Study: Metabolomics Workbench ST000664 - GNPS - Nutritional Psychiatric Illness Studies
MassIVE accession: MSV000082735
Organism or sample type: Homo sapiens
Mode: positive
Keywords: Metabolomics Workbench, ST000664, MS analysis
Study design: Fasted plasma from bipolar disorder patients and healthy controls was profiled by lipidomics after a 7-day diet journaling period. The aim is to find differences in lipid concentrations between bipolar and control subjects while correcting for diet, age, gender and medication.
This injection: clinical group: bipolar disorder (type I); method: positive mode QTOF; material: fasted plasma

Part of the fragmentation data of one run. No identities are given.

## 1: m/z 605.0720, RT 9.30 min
strong (>30%): 217.0165 411.0441
medium (5-30%): 605.0695
weak (<5%): 217.1047 195.0362

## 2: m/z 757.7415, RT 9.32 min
strong (>30%): 757.7411 675.5878 697.5866
medium (5-30%): 100.1123 337.2414 338.2446
weak (<5%): 355.2545 636.5854 755.3214 715.5936 184.0747 696.5894 83.0864 636.6103

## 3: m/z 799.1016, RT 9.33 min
strong (>30%): 411.0460 217.0172 605.0717
medium (5-30%): 799.1016
weak (<5%): 587.0541 393.0325

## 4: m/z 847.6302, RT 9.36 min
strong (>30%): 195.0354 847.6349
medium (5-30%): 680.6164
weak (<5%): 116.9668 789.6111 830.6467

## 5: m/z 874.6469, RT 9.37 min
strong (>30%): 680.6189 874.6483 217.0171
weak (<5%): 575.5039

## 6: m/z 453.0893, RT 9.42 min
strong (>30%): 259.0651 453.0937 217.0186

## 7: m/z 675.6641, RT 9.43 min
strong (>30%): 640.6264
medium (5-30%): 360.3519 675.6624
weak (<5%): 658.6378

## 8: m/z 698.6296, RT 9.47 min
strong (>30%): 341.3042 698.6232
medium (5-30%): 681.6022 607.5649
weak (<5%): 397.3274

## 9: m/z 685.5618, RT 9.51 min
strong (>30%): 650.6146
medium (5-30%): 317.2091
weak (<5%): 384.3554 341.3069 342.3050 383.3427 649.6074 370.3530

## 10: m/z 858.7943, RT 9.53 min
strong (>30%): 858.7979 547.4711 549.4857
medium (5-30%): 841.6956 763.5073 575.5018 599.5034 59.0627
weak (<5%): 195.0347 184.0726 775.5295 793.5648 823.6029 545.4581 613.4915 601.5168 773.6112 571.4714 823.6740 196.0424 798.6146 775.5582

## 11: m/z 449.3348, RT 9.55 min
strong (>30%): 59.0625
medium (5-30%): 195.0363 217.0199 272.9773 253.0930 414.3428 405.0331 230.0452
weak (<5%): 255.0966 197.0354 255.0815

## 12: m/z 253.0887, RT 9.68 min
strong (>30%): 195.0354 116.9679 59.0625
medium (5-30%): 253.0881 134.9768
weak (<5%): 152.9887 88.9366 114.9524

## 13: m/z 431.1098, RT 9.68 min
strong (>30%): 237.0814 195.0352
medium (5-30%): 116.9679 431.1069
weak (<5%): 134.9809

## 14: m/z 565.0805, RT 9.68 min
strong (>30%): 371.0523
medium (5-30%): 195.0349 329.0060 565.0770
weak (<5%): 310.9946 116.9691 268.9503 353.0570

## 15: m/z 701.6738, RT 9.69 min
strong (>30%): 666.6343
medium (5-30%): 701.6740
weak (<5%): 399.3694 665.6299 342.3058 184.0706 400.3716

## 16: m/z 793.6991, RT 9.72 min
strong (>30%): 793.7032
medium (5-30%): 578.5172 59.0630 717.6182 494.3929
weak (<5%): 546.4545 517.4089 184.0707 577.4947 520.4311 493.4329 492.3988 717.6579 548.4557 521.4660 493.4015 464.3698 776.6768 608.5587 576.4779 520.4488 776.7338

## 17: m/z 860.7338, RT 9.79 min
strong (>30%): 860.7253 549.4868 551.5009
medium (5-30%): 843.7069
weak (<5%): 577.5231 575.5020 587.4655 717.6227 573.4786 563.4705 313.2751 59.0622 589.4807 184.0755 825.7188 800.4348 551.0469

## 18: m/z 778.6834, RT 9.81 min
strong (>30%): 778.6813 743.6167
medium (5-30%): 577.5173 507.4412 473.3261 521.4559 761.6374 522.5218 491.3441 221.0469 535.4677 505.4249 481.4238 479.4029 519.4418
weak (<5%): 533.4526 549.4926 547.4724 237.0432 461.2920 563.5107 561.4854

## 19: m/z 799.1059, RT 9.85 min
strong (>30%): 411.0466 217.0170 605.0741
medium (5-30%): 799.1042
weak (<5%): 587.0674

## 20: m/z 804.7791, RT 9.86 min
strong (>30%): 804.7729 522.5220
medium (5-30%): 786.7648 540.5347 533.4533 547.4712 603.5325 507.4424 575.5007 561.4888 505.4228 745.4778 545.4536 559.4715 621.4822 509.4559
weak (<5%): 531.4337 504.5129 535.4705 284.2941 519.4434 256.2608

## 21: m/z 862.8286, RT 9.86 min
strong (>30%): 862.8275 575.5012 603.5305
medium (5-30%): 577.5151 780.5474 845.7072 59.0624
weak (<5%): 721.4760 579.5256 549.4882 576.5148 601.5170 565.4786 578.5024 547.4691 550.4885 845.7374 804.6596 549.4691 265.2492 589.4946 844.7955

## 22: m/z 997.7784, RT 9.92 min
strong (>30%): 429.3699
medium (5-30%): 195.0348 445.3681
weak (<5%): 184.0720 915.7005 487.4287 937.6551

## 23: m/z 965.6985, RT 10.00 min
strong (>30%): 965.6887
medium (5-30%): 949.7234 576.5022 575.5046 654.5473 948.7502
weak (<5%): 429.3783 849.6899 905.6490 653.5583 948.7874 573.4947 445.3826 949.6578 849.7308 652.5328 621.5089 59.0619 337.2524 625.4647 615.4806 575.5311

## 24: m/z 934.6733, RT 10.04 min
strong (>30%): 934.6658 849.6907 876.7113
medium (5-30%): 876.6708 890.6611 916.8555
weak (<5%): 916.8110 588.5083 852.7180 612.4988 852.7050 917.7016 876.7797 851.7018

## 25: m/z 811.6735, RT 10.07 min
strong (>30%): 811.6718
medium (5-30%): 184.0723
weak (<5%): 557.4600 583.4771 185.0733 569.4457 628.5776 752.4935

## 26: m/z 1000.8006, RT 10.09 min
strong (>30%): 625.4662 1000.8120
medium (5-30%): 806.5844 122.0816 551.4174 303.1785 285.1724
weak (<5%): 918.6963 195.0370 965.7245 877.6971 806.5445 983.8392 875.6912 130.1303 184.0741 965.7399 483.3807 148.1334

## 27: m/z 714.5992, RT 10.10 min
strong (>30%): 369.3524
medium (5-30%): 367.3383 385.3434 161.1346
weak (<5%): 189.1685 233.2223 287.2756 203.1846 213.1614 149.1374 243.2104

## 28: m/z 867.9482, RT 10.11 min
strong (>30%): 563.7908 809.5891 749.6128 564.8141 579.5141 611.8889 580.5306 565.7997 612.8980 573.4999 552.5054 579.5410
medium (5-30%): 807.6730 575.5012 561.4672 850.7036 537.4926 578.5327 568.5608 562.8040 550.5566 807.7071

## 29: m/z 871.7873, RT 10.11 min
strong (>30%): 576.5043 854.7288 574.4893 598.4899 575.5017 573.4859 597.4865 600.5052
medium (5-30%): 599.5027 572.4747 836.7186 578.5208 261.2217 602.5195 571.4708 577.5176 313.2746 337.2740 868.9551 550.4890 243.2112 262.2246

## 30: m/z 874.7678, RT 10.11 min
strong (>30%): 874.7650
medium (5-30%): 857.7306 576.4999 577.5083 575.4980 578.5112 600.4985 601.5065
weak (<5%): 574.4886 579.5181 598.4877 573.4825 599.4935 602.5086 597.4899 603.5195 59.0634 552.4840 871.9337 816.6577 839.7195 339.2826

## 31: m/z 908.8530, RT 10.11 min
strong (>30%): 587.5000 890.8300 891.7415 611.5005
medium (5-30%): 623.4997 589.5109 561.4827 826.6977 575.4973 649.5134 599.4983 613.5165 610.5891 635.5086 609.4804 628.5947 262.2541 287.2386 337.2784 651.5353 601.5144 621.4846

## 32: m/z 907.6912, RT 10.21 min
strong (>30%): 825.6848 429.3718
medium (5-30%): 445.3649 430.3779 889.7228
weak (<5%): 184.0733 603.5182 849.7285 890.7690 651.5330 427.3602 575.4949 569.4580 890.8490 872.8085 825.7625 288.2423

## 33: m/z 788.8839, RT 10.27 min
strong (>30%): 788.8895
medium (5-30%): 184.0731
weak (<5%): 185.0776 786.3602 186.0757 504.5197

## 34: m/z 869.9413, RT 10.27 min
strong (>30%): 811.6320 572.5959 811.5753 811.6035 572.5743 596.5836 852.8226 788.9388 250.2548 604.5246 571.4785
medium (5-30%): 788.8991 184.0802 598.5104 550.4951 852.7212 184.0629 598.5829 575.5021
weak (<5%): 185.0705

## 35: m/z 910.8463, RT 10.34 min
strong (>30%): 892.8427 589.5157
medium (5-30%): 893.7556 613.5176 623.5023 630.6159 612.6057 828.7093 563.5001 611.5028 625.5167 264.2683 262.2526 287.2364 591.5303 601.5152 637.5160 606.6163
weak (<5%): 587.5038 651.5322 269.2260 628.5961

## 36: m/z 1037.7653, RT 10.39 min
strong (>30%): 1037.7504 195.0361 879.7287
medium (5-30%): 955.7595 955.7905 903.7556 853.6981
weak (<5%): 853.7295 843.6800 116.9665 979.7735 891.7409 880.7539 977.6765 854.7059 801.6627 854.7353 577.4968 930.7803 755.6238

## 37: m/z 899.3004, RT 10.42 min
strong (>30%): 577.5178 578.5206 599.5023 625.5182
medium (5-30%): 601.5184 882.7533 600.5054 881.7553 626.5193 575.5013 602.5203 287.2377 339.2900 313.2743 603.5327 269.2262 203.1793
weak (<5%): 576.5064 551.4993 604.5353 899.3047

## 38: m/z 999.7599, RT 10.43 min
strong (>30%): 999.7708 195.0360
medium (5-30%): 939.7506 100.1138 652.5339 879.7286 602.5042 143.1184
weak (<5%): 879.7590 939.7050 601.5121 657.4686 116.9715 957.7619 654.5386 982.6618 982.6911 142.1229 168.9855 854.7455 653.5486 982.7137

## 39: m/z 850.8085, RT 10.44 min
strong (>30%): 577.5076 576.5051 552.5046 553.5079 551.4956
medium (5-30%): 550.4883 575.5012 579.5234 578.5191 549.4851 605.5366 833.7423
weak (<5%): 604.5336 848.0453

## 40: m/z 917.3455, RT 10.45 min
strong (>30%): 612.8815 917.3387 613.8880
medium (5-30%): 611.8773 614.8943
weak (<5%): 914.3985 610.8992

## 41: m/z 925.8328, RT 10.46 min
strong (>30%): 604.5349 603.5327 908.7735 626.5192
medium (5-30%): 578.5206 628.5341 624.5037 625.5159 577.5162 652.5333 627.5317 623.5004 287.2373 602.5209 203.1785 269.2259 339.2883 651.5292 601.5159 341.3043
weak (<5%): 288.2402 337.2725

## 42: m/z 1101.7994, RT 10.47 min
strong (>30%): 1101.7897 195.0359 907.7643
medium (5-30%): 906.7528 879.7380
weak (<5%): 116.9682 905.7335 906.7876 917.3406 901.7961 920.2689 874.7903 915.3284

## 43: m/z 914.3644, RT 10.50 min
strong (>30%): 610.8710 609.8644 611.8768 612.8836
medium (5-30%): 613.8887 608.8574
weak (<5%): 895.8608 614.8923

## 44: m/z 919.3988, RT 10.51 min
strong (>30%): 614.8917 613.8885
medium (5-30%): 615.8973 612.8848

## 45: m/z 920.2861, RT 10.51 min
strong (>30%): 615.8968 614.8937 613.8902
medium (5-30%): 616.8984
weak (<5%): 612.8888

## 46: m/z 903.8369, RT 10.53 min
strong (>30%): 604.5308 603.5253 605.5409 602.5201 606.5435 886.7813
medium (5-30%): 601.5101 629.5407 630.5396 579.5219 59.0631 578.5181 600.5058 580.5277 577.5161 608.5599
weak (<5%): 868.7710 628.5373 607.5615 574.4888 576.5087 340.2910

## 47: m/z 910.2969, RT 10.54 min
strong (>30%): 910.2979
medium (5-30%): 607.8519 606.8467 608.8596 605.8370 609.8663 610.8682 905.7551 611.8760
weak (<5%): 612.8862 637.5116 613.8997

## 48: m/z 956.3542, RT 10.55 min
strong (>30%): 956.3550
medium (5-30%): 59.0630
weak (<5%): 608.5654 100.1121 762.5952 938.8256

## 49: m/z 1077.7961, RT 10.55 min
strong (>30%): 1077.7982 195.0361
weak (<5%): 116.9684

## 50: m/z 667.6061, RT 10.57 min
strong (>30%): 371.3576 370.3544 667.6126 372.3606
medium (5-30%): 369.3547
weak (<5%): 161.1330 147.1170 162.1366 258.2369 216.1790 148.1208 368.3550 245.2137 235.2315

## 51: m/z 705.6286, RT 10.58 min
strong (>30%): 705.6245 59.0626
medium (5-30%): 369.3494 184.0719
weak (<5%): 287.2797 147.1190 203.1793 259.2477 201.1644 215.1797 175.1515 243.2163 161.1307 193.1945 273.2596 185.0707 261.2504 247.2461 383.3747 371.1680 149.1331 133.1080

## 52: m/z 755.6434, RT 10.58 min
strong (>30%): 755.6374
medium (5-30%): 59.0624 696.5644 696.5380 696.5962 369.3554
weak (<5%): 695.5615 369.3335 695.5926 509.4507 390.0969

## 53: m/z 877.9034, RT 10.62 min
strong (>30%): 578.5175 604.5334 577.5138 603.5297
medium (5-30%): 860.7739 265.2520 576.5045 874.9821
weak (<5%): 580.5304 579.5300 575.4996 266.2557 576.6676 606.5458 580.0933 339.2889 239.2368

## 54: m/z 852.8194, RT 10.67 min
strong (>30%): 579.5230 578.5200 553.5074 552.5045
medium (5-30%): 577.5153 551.4990
weak (<5%): 835.7578

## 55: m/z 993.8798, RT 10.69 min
strong (>30%): 908.7680
medium (5-30%): 908.8163 59.0622 371.3516 370.3514 976.7054 957.7394 933.7350
weak (<5%): 907.7544 671.5458 328.0798 327.0759 911.7581 908.8018 369.3547

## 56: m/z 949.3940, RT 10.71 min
strong (>30%): 949.4008 644.9404
medium (5-30%): 645.9473 612.8854 613.8906
weak (<5%): 369.3523 643.9316 614.8873 646.9337 611.8698

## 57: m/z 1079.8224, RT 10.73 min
strong (>30%): 1079.8165 195.0360
medium (5-30%): 184.0712
weak (<5%): 116.9677

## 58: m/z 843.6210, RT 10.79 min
strong (>30%): 195.0359
medium (5-30%): 843.6193
weak (<5%): 116.9681 785.5845 587.5402

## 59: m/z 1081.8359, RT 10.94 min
strong (>30%): 1081.8264 195.0351
medium (5-30%): 370.3533 184.0718 369.3505
weak (<5%): 116.9665 371.3511 1064.9546 134.9755 808.7259

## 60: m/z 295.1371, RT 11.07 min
strong (>30%): 237.0837 195.0362 116.9679
medium (5-30%): 134.9793 295.1341
weak (<5%): 152.9901
